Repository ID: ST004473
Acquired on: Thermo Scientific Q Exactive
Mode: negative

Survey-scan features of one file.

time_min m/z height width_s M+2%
10.84 173.045 3.8e4 13 -
10.86 106.041 4.1e5 10 -
10.86 112.052 4.0e5 74 -
10.86 76.970 3.8e5 44 -
10.86 255.133 3.8e5 13 -
10.86 212.060 3.8e5 15 -
10.86 292.034 2.6e5 18 -
10.86 349.092 2.1e5 11 -
10.86 233.151 1.3e5 10 -
10.86 289.071 1.3e5 13 -
10.86 132.868 1.1e5 21 -
10.86 109.041 9.2e4 104 -
10.86 161.046 7.2e4 17 -
10.86 214.049 7.2e4 15 -
10.86 351.087 6.9e4 11 -
10.86 254.107 6.9e4 11 -
10.86 258.921 6.8e4 27 -
10.86 148.041 5.7e4 40 -
10.86 190.040 5.7e4 15 -
10.86 232.050 5.0e4 17 -
10.86 274.061 4.9e4 17 -
10.86 132.057 4.8e4 18 -
10.86 172.142 4.8e4 121 -
10.86 236.096 3.8e4 13 -
10.86 121.072 3.7e4 90 -
10.88 200.054 2.2e5 18 -
10.88 114.937 9.7e4 17 -
10.88 166.015 8.0e4 49 -
10.88 122.022 8.0e4 25 -
10.88 127.897 6.2e4 18 -
10.88 258.083 5.3e4 15 -
10.88 118.969 3.7e4 28 -
10.91 125.900 2.0e5 18 -
10.91 134.865 6.9e4 18 -
10.91 147.947 4.8e4 24 -
10.91 136.863 4.4e4 21 -
10.91 207.945 4.1e4 30 -
10.91 137.028 4.0e4 47 -
10.93 225.015 1.5e5 18 -
10.93 125.899 1.3e5 23 -
10.93 294.029 9.4e4 17 -
10.93 131.071 8.6e4 126 -
10.93 232.013 6.8e4 18 -
10.93 238.067 6.4e4 18 -
10.93 262.029 5.0e4 20 -
10.93 160.935 4.0e4 10 -
10.93 227.005 3.7e4 47 -
10.95 114.056 5.9e4 30 -
10.95 134.866 4.7e4 15 -
10.98 134.973 7.1e4 40 -
10.98 96.985 5.6e4 68 -
10.98 180.030 4.7e4 34 -
10.98 80.012 4.6e4 31 -
11.00 116.059 1.1e5 14 -
11.00 157.098 8.1e4 16 -
11.00 222.016 6.8e4 18 -
11.00 149.024 3.7e4 35 -
11.02 95.010 7.2e4 67 -
11.02 116.972 6.9e4 38 -
11.05 112.052 3.8e5 24 -
11.05 76.970 3.8e5 33 -
11.05 85.029 1.3e5 102 -
11.05 120.016 9.5e4 65 -
11.05 107.036 3.9e4 26 -
11.05 116.050 3.7e4 15 -
11.07 154.947 2.9e5 74 -
11.07 130.135 1.8e5 50 -
11.07 100.986 1.2e5 44 -
11.07 183.005 1.1e5 57 -
11.07 182.989 5.6e4 40 -
11.07 164.035 4.7e4 48 -
11.07 166.957 4.3e4 28 -
11.07 91.030 3.8e4 10 -
11.07 164.978 3.7e4 20 -
11.09 138.020 3.0e5 303 -
11.09 122.967 4.9e4 30 -
11.09 180.144 4.1e4 19 -
11.12 181.009 3.2e5 41 -
11.12 131.035 3.0e5 11 -
11.12 144.975 1.0e5 30 -
11.14 270.943 9.5e4 26 -
11.14 246.981 9.0e4 42 -
11.14 211.000 8.8e4 44 -
11.14 180.926 4.9e4 31 -
11.17 87.045 4.1e5 150 -
11.17 294.904 5.9e4 20 -
11.17 131.084 4.7e4 27 -
11.17 244.906 4.1e4 21 -
11.19 94.951 6.4e4 54 -
11.19 143.991 6.4e4 24 -
11.19 204.913 5.5e4 33 -
11.19 310.935 3.7e4 23 -
11.21 228.932 1.6e5 26 -
11.21 188.939 1.6e5 30 -
11.21 286.974 5.4e4 28 -
11.24 162.960 3.2e5 31 -
11.24 101.981 6.2e4 35 -
11.24 184.968 3.6e4 23 -
11.26 95.980 2.3e5 75 -
11.26 204.971 2.1e5 28 -
